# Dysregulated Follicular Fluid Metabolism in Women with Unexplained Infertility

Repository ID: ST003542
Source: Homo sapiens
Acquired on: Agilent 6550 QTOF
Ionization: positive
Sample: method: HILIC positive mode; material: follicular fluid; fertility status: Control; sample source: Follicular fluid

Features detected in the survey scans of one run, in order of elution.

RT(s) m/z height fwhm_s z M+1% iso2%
204 369.2158 2.7e3 85 - - -
204 719.4295 2.2e3 37 - - -
204 403.3535 2.2e3 19 - - -
204 590.3189 2.1e3 69 - - -
204 487.2764 2.1e3 60 - - -
207 576.2758 8.6e3 61 - - -
207 515.4079 5.9e3 74 - - -
207 549.2914 5.3e3 112 - - -
207 409.2080 3.0e3 69 - - -
207 289.0873 2.9e3 68 - - -
207 529.4195 2.7e3 26 - - -
207 255.2271 2.5e3 50 - - -
207 715.3968 2.4e3 36 - - -
207 232.2104 2.4e3 43 - - -
209 137.0440 8.0e3 30 - - -
209 532.3952 6.6e3 62 - - -
209 157.1431 4.6e3 82 - - -
209 589.4511 3.8e3 67 - - -
209 330.2594 3.7e3 31 - - -
209 716.4081 3.1e3 55 - - -
209 578.2739 2.7e3 52 - - -
209 225.1684 2.7e3 97 - - -
209 326.1739 2.4e3 57 - - -
213 160.1064 6.9e3 74 - - -
213 218.0827 4.5e3 77 - - -
213 140.0801 3.7e3 77 - - -
213 127.1043 3.1e3 82 - - -
213 311.2114 3.0e3 91 - - -
213 392.2776 2.9e3 37 - - -
213 321.1634 2.5e3 80 - - -
213 533.3866 2.4e3 123 - - -
213 452.2500 2.2e3 30 - - -
213 553.2413 2.2e3 29 - - -
217 150.1109 6.8e3 95 - - -
217 295.1295 6.5e3 90 - - -
217 242.1264 5.8e3 97 - - -
217 112.0490 4.4e3 30 - - -
217 532.4299 4.0e3 85 - - -
217 184.1058 3.7e3 82 - - -
217 229.1631 3.5e3 85 - - -
217 425.2043 3.4e3 73 - - -
217 311.1603 3.2e3 95 - - -
217 533.3362 2.8e3 76 - - -
217 559.5098 2.8e3 68 - - -
217 308.1787 2.7e3 23 - - -
217 130.1577 2.5e3 33 - - -
217 144.1016 2.4e3 46 - - -
217 297.2385 2.4e3 36 - - -
217 594.5949 2.3e3 33 - - -
220 469.3854 5.3e3 46 - - -
220 356.2773 4.8e3 62 - - -
220 177.0561 4.5e3 65 - - -
220 491.3673 3.7e3 42 - - -
220 231.1430 3.5e3 77 - - -
220 198.1220 2.9e3 58 - - -
220 166.0949 2.7e3 20 - - -
220 112.0856 2.5e3 62 - - -
220 253.1628 2.4e3 80 - - -
223 149.0229 5.1e3 84 - - -
223 595.5833 4.9e3 61 1 60 -
223 114.1007 4.8e3 65 - - -
223 355.2808 4.8e3 94 - - -
223 201.1003 4.6e3 101 - - -
223 170.1270 4.2e3 91 - - -
223 143.0799 4.1e3 65 - - -
223 348.1555 3.5e3 83 - - -
223 876.7906 3.5e3 73 - - -
223 168.1113 3.4e3 97 - - -
223 366.2597 3.2e3 19 - - -
223 512.4979 2.7e3 95 - - -
223 198.1403 2.5e3 51 - - -
223 251.0322 2.5e3 23 - - -
223 439.2174 2.5e3 54 - - -
223 553.3842 2.5e3 67 - - -
223 100.0747 2.5e3 48 - - -
223 330.1459 2.3e3 35 - - -
223 628.5435 2.3e3 23 - - -
223 601.3509 2.3e3 17 - - -
223 561.4050 2.3e3 26 - - -
227 124.0853 6.6e3 98 - - -
227 368.4214 6.3e3 182 - - -
227 111.0432 5.9e3 100 - - -
227 304.2970 5.2e3 188 - - -
227 593.5918 5.2e3 111 - - -
227 309.1450 5.2e3 80 - - -
227 174.1219 5.1e3 81 - - -
227 432.2340 5.1e3 71 - - -
227 874.7759 4.7e3 74 1 64 -
227 623.6134 4.5e3 61 - - -
227 346.1397 4.3e3 80 - - -
227 680.4719 3.9e3 85 - - -
227 239.1472 3.6e3 97 - - -
227 494.2617 3.6e3 89 - - -
227 155.0804 3.6e3 74 - - -
227 225.1323 3.5e3 81 - - -
227 127.0849 3.2e3 74 - - -
227 447.3422 3.1e3 52 - - -
227 191.0722 3.1e3 62 - - -
227 195.1213 3.0e3 84 - - -
227 681.4795 2.9e3 81 - - -
227 188.1376 2.9e3 33 - - -
227 656.5728 2.9e3 58 - - -
227 280.1364 2.8e3 111 - - -
227 419.3113 2.8e3 65 - - -
227 272.2555 2.6e3 77 - - -
227 283.1735 2.5e3 86 - - -
227 369.3476 2.4e3 20 - - -
227 850.7755 2.4e3 62 - - -
227 360.1556 2.4e3 27 - - -
227 462.2345 2.4e3 67 - - -
227 455.1149 2.4e3 16 - - -
227 573.3196 2.3e3 33 - - -
227 111.0899 2.2e3 24 - - -
230 722.5023 6.6e3 71 - - -
230 135.0095 6.1e3 61 - - -
230 380.1822 6.1e3 77 - - -
230 137.0250 5.8e3 64 - - -
230 354.1667 5.7e3 80 - - -
230 366.1664 5.2e3 74 - - -
230 262.0692 4.7e3 55 - - -
230 302.2293 4.5e3 42 - - -
230 516.4178 4.1e3 79 - - -
230 437.1972 4.1e3 74 - - -
230 391.2802 3.4e3 85 - - -
230 275.2745 3.4e3 110 - - -
230 327.2493 3.3e3 94 - - -
230 427.2982 2.9e3 78 - - -
230 898.7738 2.8e3 75 - - -
230 419.1920 2.5e3 42 - - -
230 900.7899 2.5e3 59 - - -
230 685.4289 2.4e3 23 - - -
230 245.1582 2.3e3 53 - - -
233 485.2851 5.7e3 91 - - -
233 328.2456 5.4e3 32 - - -
233 128.1167 3.9e3 77 - - -
233 186.1224 3.5e3 95 - - -
233 212.1562 3.1e3 91 - - -
233 100.1107 2.7e3 54 - - -
233 540.5300 2.5e3 101 - - -
233 658.5030 2.3e3 54 - - -
233 515.3166 2.3e3 22 - - -
236 333.1103 9.4e3 71 - - -
236 283.1297 7.7e3 70 - - -
236 230.2455 7.0e3 94 - - -
236 212.0936 5.7e3 74 - - -
236 218.2064 4.0e3 104 - - -
236 884.5966 3.7e3 32 - - -
236 872.7607 3.2e3 71 - - -
236 337.1585 2.7e3 81 - - -
236 332.3281 2.5e3 48 - - -
236 169.1426 2.3e3 18 - - -
236 133.0759 2.3e3 25 - - -
239 290.2664 8.0e3 106 - - -
239 862.6178 4.1e3 42 1 58 -
239 246.2401 3.7e3 104 - - -
239 434.2378 3.1e3 70 - - -
239 893.6156 2.9e3 28 - - -
239 451.2195 2.6e3 48 - - -
239 280.1754 2.4e3 52 - - -
242 762.6439 8.5e3 33 - - -
242 300.2114 4.9e3 35 - - -
242 230.1843 3.6e3 37 - - -
242 981.7179 2.6e3 28 - - -
242 318.2968 2.5e3 77 - - -
242 777.5720 2.5e3 22 - - -
242 553.2420 2.2e3 19 - - -
242 358.2534 2.1e3 25 - - -
246 829.6112 3.3e3 12 - - -
246 803.5978 3.3e3 18 1 69 -
249 779.5967 9.4e3 28 1 56 -
249 831.6272 6.9e3 31 1 61 -
249 312.2128 6.2e3 34 - - -
251 841.7059 9.1e3 37 1 48 -
251 821.6405 7.0e3 37 - - -
251 588.4332 4.0e3 15 - - -
251 678.5523 4.0e3 27 - - -
251 979.7019 2.5e3 15 - - -
255 847.6007 6.4e3 18 1 61 -
255 562.4164 3.2e3 18 - - -
255 820.6101 2.3e3 33 - - -
257 795.5859 8.9e3 18 - - -
261 310.1982 8.2e3 30 - - -
261 715.5679 6.8e3 21 1 45 -
261 754.5792 6.6e3 39 - - -
261 796.5992 6.5e3 14 - - -
261 780.5806 4.7e3 12 - - -
261 699.5355 2.6e3 11 - - -
261 346.2206 2.3e3 11 - - -
264 897.6267 9.3e3 18 1 54 -
264 723.5329 9.1e3 36 - - -
264 685.5570 8.3e3 18 1 40 -
264 774.5374 6.4e3 14 - - -
264 778.5649 5.4e3 14 - - -
264 790.5147 5.1e3 12 - - -
264 682.4484 4.5e3 15 1 50 -
264 799.4833 2.5e3 18 - - -
266 627.5288 5.1e3 11 - - -
266 608.4583 4.8e3 15 - - -
266 697.5179 4.5e3 15 - - -
266 789.6099 3.7e3 14 - - -
266 711.4730 2.7e3 15 - - -
266 756.5460 2.6e3 30 - - -
269 222.0292 5.9e3 20 - - -
269 820.5174 5.6e3 23 1 48 -
269 824.5479 5.4e3 23 1 49 -
269 798.5306 4.6e3 26 - - -
269 603.5249 4.6e3 17 - - -
269 700.5230 4.5e3 11 - - -
269 180.0196 4.2e3 23 - - -
269 701.4055 4.1e3 23 - - -
269 822.5305 3.9e3 37 - - -
269 848.5485 3.8e3 29 - - -
269 844.5148 2.2e3 12 - - -
269 579.3946 2.2e3 14 - - -
272 285.0977 8.5e3 17 - - -
272 594.4785 8.4e3 14 - - -
272 569.2153 8.1e3 58 - - -
272 308.1823 7.9e3 17 - - -
272 142.0637 6.3e3 20 - - -
272 493.2771 5.9e3 17 - - -
272 590.3214 5.4e3 15 - - -
272 716.5152 4.7e3 12 - - -
272 716.4079 3.7e3 22 - - -
272 160.0737 3.6e3 14 - - -
272 575.4895 3.2e3 17 - - -
272 598.3773 2.6e3 17 - - -
272 613.2417 2.2e3 27 - - -
272 484.2959 1.8e3 17 - - -
275 718.4247 9.1e3 15 1 40 -
275 770.5011 8.9e3 12 - - -
275 564.4328 8.7e3 20 - - -
275 586.3180 8.2e3 15 - - -
275 566.4477 7.9e3 15 - - -
275 527.3341 5.7e3 51 - - -
275 528.3384 4.8e3 16 - - -
275 831.6874 4.7e3 22 1 53 -
275 714.3941 4.6e3 24 - - -
278 538.4145 7.3e3 20 - - -
278 536.3997 6.0e3 19 - - -
278 487.2752 5.0e3 12 - - -
278 550.3287 3.3e3 28 - - -
281 989.6464 9.1e3 13 - - -
281 476.3066 5.7e3 63 - - -
281 653.4390 3.4e3 13 - - -
285 574.3133 5.5e3 26 - - -
285 412.2991 5.5e3 19 - - -
285 492.3052 5.5e3 14 - - -
285 516.3039 5.3e3 10 - - -
285 592.2485 5.0e3 16 - - -
288 386.2861 7.1e3 11 - - -
292 423.1664 7.7e3 17 - - -
292 813.6127 7.0e3 47 - - -
292 358.2555 6.3e3 13 - - -
292 796.6107 5.3e3 47 - - -
292 240.2294 4.0e3 25 - - -
292 742.5620 3.9e3 28 - - -
292 279.2288 3.5e3 20 - - -
292 744.5782 3.5e3 25 - - -
295 721.4985 9.2e3 35 1 55 -
295 577.3799 8.8e3 24 1 54 -
295 768.5806 7.4e3 47 1 51 -
295 426.2749 7.3e3 51 - - -
295 453.1630 6.8e3 28 - - -
295 251.0326 6.8e3 29 - - -
295 467.2976 6.5e3 43 - - -
295 360.2698 6.2e3 13 - - -
295 597.3722 5.1e3 36 - - -
295 553.3686 5.0e3 40 - - -
295 595.3878 4.8e3 48 - - -
295 503.3146 4.7e3 29 - - -
295 519.3976 4.5e3 14 - - -
295 552.3509 4.5e3 71 - - -
295 343.2918 4.0e3 35 - - -
295 265.0478 3.8e3 14 - - -
295 438.1410 3.8e3 50 - - -
295 575.3601 3.7e3 18 - - -
295 770.5930 3.2e3 30 - - -
295 623.3907 2.9e3 34 - - -
295 767.5655 2.8e3 21 - - -
295 225.1684 2.7e3 29 - - -
295 624.4093 2.7e3 34 - - -
298 338.3383 9.3e3 46 - - -
298 394.2447 9.2e3 48 - - -
298 473.2609 7.7e3 31 1 40 -
298 132.1005 6.1e3 25 - - -
298 538.3392 5.8e3 22 1 54 -
298 314.2625 5.5e3 17 - - -
298 290.2661 5.5e3 46 - - -
298 557.3591 4.9e3 18 - - -
298 563.4201 4.8e3 30 - - -
298 551.3607 4.6e3 17 - - -
298 535.3898 3.9e3 18 - - -
298 278.0431 3.8e3 21 - - -
298 437.2855 3.7e3 42 - - -
298 666.4279 3.7e3 48 - - -
298 505.3277 3.7e3 21 - - -
298 377.2518 3.6e3 33 - - -
298 591.3614 3.6e3 14 - - -
298 383.2385 3.5e3 45 - - -
298 438.2786 3.5e3 51 - - -
298 515.4081 3.5e3 18 - - -
298 611.3871 3.4e3 55 - - -
298 371.3225 3.3e3 17 - - -
298 367.2368 3.2e3 34 - - -
298 595.5832 3.2e3 14 - - -
298 433.2796 3.2e3 27 - - -
298 361.2385 3.0e3 29 - - -
298 261.0352 3.0e3 18 - - -
298 356.2715 2.9e3 32 - - -
302 200.1850 8.1e3 31 - - -
302 531.4022 7.8e3 46 - - -
302 271.2214 6.8e3 31 - - -
302 583.3891 6.4e3 39 - - -
302 332.2725 5.8e3 25 - - -
302 485.1040 5.7e3 25 - - -
302 427.2929 5.6e3 47 - - -
302 202.1778 5.4e3 46 - - -
302 124.0853 5.3e3 50 - - -
302 481.3122 5.3e3 44 - - -
302 581.3751 4.9e3 44 1 61 -
302 149.0231 4.9e3 40 - - -
302 300.2001 4.7e3 44 - - -
302 654.4270 4.7e3 47 - - -
302 420.2727 4.7e3 76 - - -
302 261.2371 4.6e3 27 - - -
302 410.2718 4.6e3 32 - - -
302 609.3834 4.5e3 43 - - -
302 191.0726 4.5e3 36 - - -
302 408.2612 4.4e3 36 - - -
302 186.1221 4.2e3 44 - - -
302 411.2720 4.1e3 73 - - -
302 385.2983 3.8e3 21 - - -
302 631.4259 3.8e3 20 - - -
302 424.2644 3.7e3 58 - - -
302 425.2784 3.7e3 47 - - -
302 652.4102 3.7e3 93 - - -
302 555.3539 3.7e3 29 - - -
302 100.1108 3.7e3 40 - - -
302 485.2926 3.6e3 40 - - -
302 102.1265 3.6e3 33 - - -
302 385.2627 3.5e3 58 - - -
302 299.2118 3.5e3 27 - - -
302 588.2982 3.5e3 14 - - -
302 616.3263 3.5e3 14 - - -
302 289.2319 3.5e3 14 - - -
302 418.2712 3.4e3 21 - - -
302 351.2035 3.4e3 21 - - -
302 285.2369 3.4e3 27 - - -
302 184.1061 3.4e3 36 - - -
302 432.2347 3.4e3 40 - - -
302 348.2314 3.4e3 44 - - -
302 422.2394 3.3e3 40 - - -
302 529.3321 3.3e3 36 - - -
302 339.2056 3.3e3 36 - - -
302 698.1332 3.3e3 26 - - -
302 549.3562 3.2e3 25 - - -
302 370.2411 3.2e3 54 - - -
302 354.2536 3.1e3 28 - - -
302 434.2825 3.1e3 35 - - -
302 593.3724 3.1e3 37 - - -
302 246.2400 3.0e3 29 - - -
302 389.7513 3.0e3 43 - - -
302 383.7533 2.9e3 33 - - -
302 441.2873 2.9e3 33 - - -
302 636.4146 2.8e3 28 - - -
302 344.2740 2.6e3 18 - - -
306 174.1217 7.8e3 44 - - -
306 470.0912 7.3e3 33 - - -
306 691.1438 6.9e3 33 - - -
306 699.1299 6.6e3 33 - - -
306 369.2200 5.6e3 24 - - -
306 478.0771 5.0e3 33 - - -
306 147.1587 5.0e3 27 - - -
306 243.2263 4.5e3 14 - - -
306 316.2083 4.5e3 43 - - -
306 354.2298 4.4e3 42 - - -
306 356.2328 4.3e3 44 - - -
306 363.2366 4.3e3 51 - - -
306 484.3074 4.1e3 21 - - -
306 347.2250 4.1e3 18 - - -
306 419.2700 3.7e3 36 - - -
306 396.2561 3.7e3 37 - - -
306 570.3671 3.7e3 30 - - -
306 312.2026 3.6e3 24 - - -
306 327.7182 3.5e3 40 - - -
306 168.1113 3.5e3 50 - - -
306 809.3485 3.5e3 14 - - -
306 188.1374 3.4e3 40 - - -
306 328.2786 3.4e3 21 - - -
306 327.2105 3.3e3 46 - - -
306 318.7129 3.3e3 50 - - -
306 451.2982 3.2e3 35 - - -
306 390.7575 3.2e3 43 - - -
306 680.4639 3.2e3 25 - - -
306 266.1162 3.1e3 18 - - -
306 198.1219 3.1e3 36 - - -
306 455.7953 2.9e3 40 - - -
306 711.4513 2.8e3 32 - - -
306 388.2544 2.8e3 57 - - -
306 381.7518 2.8e3 33 - - -
